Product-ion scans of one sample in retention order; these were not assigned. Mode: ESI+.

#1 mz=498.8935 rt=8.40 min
90.975 23
100.074 27
158.957 24
198.171 23
208.019 23
212.866 19
215.067 18
226.950 100
227.954 20
258.233 12
294.944 19
329.237 18
362.925 21
367.259 15
428.334 13
430.896 14
495.415 17
495.827 25
496.771 19
497.233 19
497.301 27
497.361 6

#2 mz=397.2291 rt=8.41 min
116.913 3
201.158 20
285.192 17
297.794 31
309.205 25
329.244 100
330.244 17
331.168 12
354.983 16
380.435 17
383.434 26
395.233 26
397.230 22

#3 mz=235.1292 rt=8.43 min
135.053 30
153.122 19
189.841 13
212.132 19
235.133 100

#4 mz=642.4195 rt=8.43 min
110.095 34
135.046 39
136.942 35
188.973 18
263.146 48
329.262 38
355.193 23
361.231 35
374.223 28
416.480 23
465.208 16
607.310 22
616.398 50
639.464 28
639.569 34
639.786 30
640.439 52
640.607 38
642.429 100

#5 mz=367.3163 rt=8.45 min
119.086 23
146.111 20
175.140 22
192.911 3
253.150 24
299.194 15
300.107 19
320.876 17
329.242 41
365.138 21
365.195 13
365.370 8
367.318 100

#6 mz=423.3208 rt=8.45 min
95.084 64
98.964 83
152.878 91
153.053 68
170.993 77
175.209 26
215.193 66
215.213 51
226.946 40
304.828 11
343.202 72
377.325 100
379.221 41
421.177 25
421.230 66
421.332 64

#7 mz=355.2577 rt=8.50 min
81.903 20
138.135 13
163.117 13
203.176 10
241.146 12
260.139 9
270.916 15
276.269 14
286.114 16
286.272 12
289.159 11
295.283 24
312.308 11
313.292 13
314.283 12
331.306 32
332.303 24
335.179 10
335.923 10
353.260 11
353.299 14
355.261 100

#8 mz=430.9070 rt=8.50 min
135.048 13
158.967 15
226.814 10
226.951 100
227.956 27
294.941 11
338.686 7
360.324 11
428.331 14
428.446 10
429.271 10
429.311 13
429.406 8

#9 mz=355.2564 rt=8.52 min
124.929 15
165.118 20
268.259 19
313.285 17
314.297 16
331.306 28
332.300 10
353.193 12
353.266 19
355.258 100

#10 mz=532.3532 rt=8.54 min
128.948 12
226.967 12
314.230 24
343.800 10
364.192 16
366.897 13
412.190 15
463.184 10
465.212 12
465.376 10
467.245 8
467.374 10
488.942 16
510.295 17
529.284 18
529.369 22
529.467 16
529.783 7
529.856 17
530.246 10
530.411 10
532.358 100

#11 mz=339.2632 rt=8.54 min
118.982 10
136.121 27
176.100 22
236.816 21
292.774 15
296.326 28
301.132 25
304.301 20
337.110 26
337.197 15
337.252 22
339.266 100

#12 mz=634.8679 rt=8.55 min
158.968 32
158.987 37
172.882 38
226.955 61
310.305 26
336.156 31
345.955 36
362.928 74
367.298 32
398.435 26
430.916 100
431.066 28
431.926 34
435.166 33
498.900 42
565.403 26
587.401 38
601.307 28
631.438 47
632.052 41
632.449 28
633.298 32

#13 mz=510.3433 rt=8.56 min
139.070 15
143.942 17
226.952 13
226.982 15
235.138 8
242.923 15
272.251 16
285.246 9
298.922 22
398.248 20
405.357 20
453.800 18
474.804 3
487.350 8
510.344 100

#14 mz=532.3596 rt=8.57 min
227.945 40
302.823 11
362.939 31
395.227 32
407.391 17
413.253 5
430.929 23
461.233 16
462.435 23
465.221 24
467.228 26
497.339 29
502.305 36
516.378 31
519.553 40
526.809 16
529.352 32
529.388 63
529.492 21
530.374 20
530.654 29
532.362 100

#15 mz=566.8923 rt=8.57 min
153.018 29
155.002 22
158.966 60
226.953 67
294.955 58
314.265 17
325.277 24
362.883 21
362.919 100
391.111 20
417.443 17
430.912 77
437.170 30
452.139 25
498.934 21
532.847 23
547.432 27
549.482 19
550.995 24
563.388 24
565.365 26
566.894 20

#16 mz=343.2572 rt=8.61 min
110.116 36
163.154 46
179.177 6
273.177 32
277.179 57
304.884 11
305.247 33
341.262 43
343.256 100

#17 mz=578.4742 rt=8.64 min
184.886 17
234.220 15
280.269 19
308.881 15
339.405 19
437.307 15
441.320 17
446.848 16
473.829 7
474.041 7
502.876 18
508.336 21
509.315 13
544.520 25
570.031 15
571.281 9
573.072 12
575.452 26
575.523 12
576.407 25
576.866 33
578.479 100

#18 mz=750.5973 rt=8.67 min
230.933 13
252.887 13
270.988 14
281.888 13
285.175 12
291.193 13
301.146 13
360.332 23
362.932 15
413.084 16
413.268 100
414.268 36
430.910 20
444.097 15
447.471 13
615.489 15
631.432 13
663.743 16
671.570 16
700.738 14
725.794 20
746.992 19

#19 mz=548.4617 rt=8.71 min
93.073 18
231.187 13
253.223 10
284.288 11
293.261 11
302.210 13
443.287 10
466.208 12
479.233 30
501.341 10
506.354 15
511.823 12
518.328 12
525.270 10
529.622 12
542.371 13
544.849 16
545.342 14
545.379 11
546.253 12
546.337 13
548.466 100

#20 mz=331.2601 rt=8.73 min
173.839 94
203.758 82
205.195 96
219.246 100
263.068 67
288.972 47
293.251 76
315.289 57
329.193 71
329.248 37

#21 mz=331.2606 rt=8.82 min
115.057 30
204.045 32
240.268 40
287.755 39
293.247 20
329.246 38
331.259 100

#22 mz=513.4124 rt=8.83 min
186.157 13
226.949 15
235.129 14
236.235 12
243.960 10
299.862 12
306.899 22
312.032 13
378.671 17
379.904 10
381.336 15
460.946 12
469.321 16
475.711 12
488.321 15
488.942 12
498.498 13
510.335 15
511.337 19
511.486 17
511.869 15
513.411 100

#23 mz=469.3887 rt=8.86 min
133.029 13
172.079 16
251.263 14
263.123 16
265.952 14
355.192 18
425.328 10
466.388 10
467.312 15
467.352 12
467.403 7
467.795 17
469.390 100

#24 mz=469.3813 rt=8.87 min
200.954 16
250.251 7
253.197 12
331.215 11
407.419 8
410.344 15
426.354 5
466.306 14
466.345 12
467.343 10
467.382 9
469.385 100

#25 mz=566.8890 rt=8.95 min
153.087 24
156.941 16
158.967 16
159.967 18
226.950 72
227.966 22
231.196 25
294.937 50
295.087 16
310.322 18
313.274 15
330.249 16
347.167 16
360.188 13
362.921 100
365.051 19
430.911 47
487.249 15
498.901 16
546.333 24
554.134 18
565.109 14

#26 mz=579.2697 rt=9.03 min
131.085 8
142.891 14
142.941 8
143.939 9
160.950 12
164.922 100
165.935 13
166.918 12
182.926 11
210.928 23
226.970 8
373.326 9
446.886 11
511.285 9
514.277 10
535.262 10
542.340 14
554.697 9
576.034 15
576.393 10
577.464 12
577.499 20

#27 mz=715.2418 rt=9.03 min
142.939 28
156.141 23
164.922 100
184.897 29
270.984 26
300.898 28
363.922 24
444.858 22
643.522 28
647.252 30
647.588 21
648.261 42
678.453 23
678.525 27
689.723 25
690.413 30
691.763 24
702.868 24
711.459 31
712.488 24
712.812 29
715.239 22

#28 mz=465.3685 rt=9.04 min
226.943 28
307.199 18
394.337 15
459.708 9
462.409 20
463.223 13
463.274 21
463.349 21
465.365 100

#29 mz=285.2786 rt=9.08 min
103.081 13
125.147 11
135.115 16
139.121 12
153.134 17
155.200 9
219.205 8
237.214 17
256.126 9
257.247 100
257.893 8
258.254 28
259.250 16
261.190 9
275.260 13
276.252 9
283.262 16
283.312 3

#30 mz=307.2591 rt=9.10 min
158.957 28
165.046 25
305.165 100
305.194 31

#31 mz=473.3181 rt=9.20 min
128.999 16
149.000 20
150.014 26
151.016 14
152.008 13
155.019 14
160.005 15
167.971 14
200.064 28
202.062 21
224.983 16
263.139 15
267.112 19
281.127 14
303.283 16
335.168 14
360.331 14
377.204 16
405.244 16
471.318 19
471.349 16
473.318 100

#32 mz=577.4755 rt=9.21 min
142.938 50
164.921 33
250.257 30
252.881 49
273.183 33
406.708 39
430.916 30
433.195 39
484.944 30
507.254 28
512.283 34
534.860 35
558.979 33
574.372 39
575.282 31
575.316 52
575.347 39
575.417 44
575.469 30
575.503 32
575.541 35
577.482 100

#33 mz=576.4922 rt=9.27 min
158.961 16
164.910 11
210.927 13
210.962 14
226.950 14
336.779 12
338.140 14
362.923 16
362.950 13
382.171 12
402.001 11
424.220 9
505.319 16
508.263 12
510.198 14
540.342 15
550.943 9
569.578 10
571.194 10
573.397 10
574.410 15
576.497 100

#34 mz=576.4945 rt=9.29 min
164.921 12
200.070 15
226.949 10
268.963 10
301.792 12
306.896 9
356.172 11
388.396 8
439.154 14
465.229 14
510.150 9
536.349 14
573.214 10
573.381 14
573.436 8
573.540 12
574.234 8
574.415 7
574.481 9
574.549 12
574.816 9
576.495 100

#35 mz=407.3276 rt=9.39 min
83.083 20
158.959 10
226.957 20
273.190 15
278.207 18
316.817 3
318.012 28
330.958 14
339.045 17
359.251 20
362.317 18
402.948 15
405.120 18
405.186 17
405.283 26
405.320 23
405.381 4
407.329 100

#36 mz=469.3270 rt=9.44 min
130.100 5
133.103 17
150.000 15
178.159 3
214.221 14
265.956 24
329.179 16
373.984 15
413.265 11
453.236 16
465.658 11
466.363 19
467.309 23
469.330 100

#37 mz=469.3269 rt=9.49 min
119.088 52
143.858 27
265.952 40
266.953 25
269.865 51
329.161 32
333.196 49
356.917 27
358.234 26
416.346 56
460.071 32
463.904 37
466.174 44
466.522 56
466.793 44
467.270 55
467.305 51
467.527 51
467.790 88
469.321 100

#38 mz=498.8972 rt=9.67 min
134.925 9
158.963 10
206.806 8
225.873 14
226.951 100
227.955 12
289.791 7
294.944 22
297.001 9
299.028 12
362.923 26
363.037 7
363.216 7
363.910 7
388.857 9
430.909 13
455.123 8
456.125 10
495.396 10
496.336 9
496.824 12
497.369 9

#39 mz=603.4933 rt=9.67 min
105.072 36
107.967 38
226.951 36
227.062 28
227.227 32
247.241 30
362.937 38
401.052 28
430.916 32
514.578 40
524.837 38
536.865 35
560.439 33
566.886 38
567.898 32
568.691 28
570.334 33
580.057 44
585.048 27
600.557 36
601.404 28
603.489 100

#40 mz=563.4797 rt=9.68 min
133.162 19
158.968 24
226.950 59
274.171 22
281.282 21
281.295 17
282.295 25
294.935 79
326.893 18
362.926 100
363.003 19
383.777 18
426.889 18
430.910 97
475.997 23
479.311 16
558.377 22
561.376 17
561.413 21
561.445 29
561.943 28
563.480 29

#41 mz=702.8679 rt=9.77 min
158.963 18
226.949 49
248.253 12
294.939 11
339.023 16
362.927 25
430.912 100
431.910 11
432.918 15
473.335 12
498.893 15
498.919 15
566.891 36
656.746 14
658.083 12
683.469 12
698.490 18
698.989 56
699.486 58
699.992 33
700.480 12
700.948 11

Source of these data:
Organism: Homo sapiens
Mass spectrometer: maXis
Preparation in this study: Skin swabs extracted in 50% ethanol, analysed by LC-MS/MS on a Bruker maXis qTOF.
Sample: material: facial skin swab; time: day 10
Data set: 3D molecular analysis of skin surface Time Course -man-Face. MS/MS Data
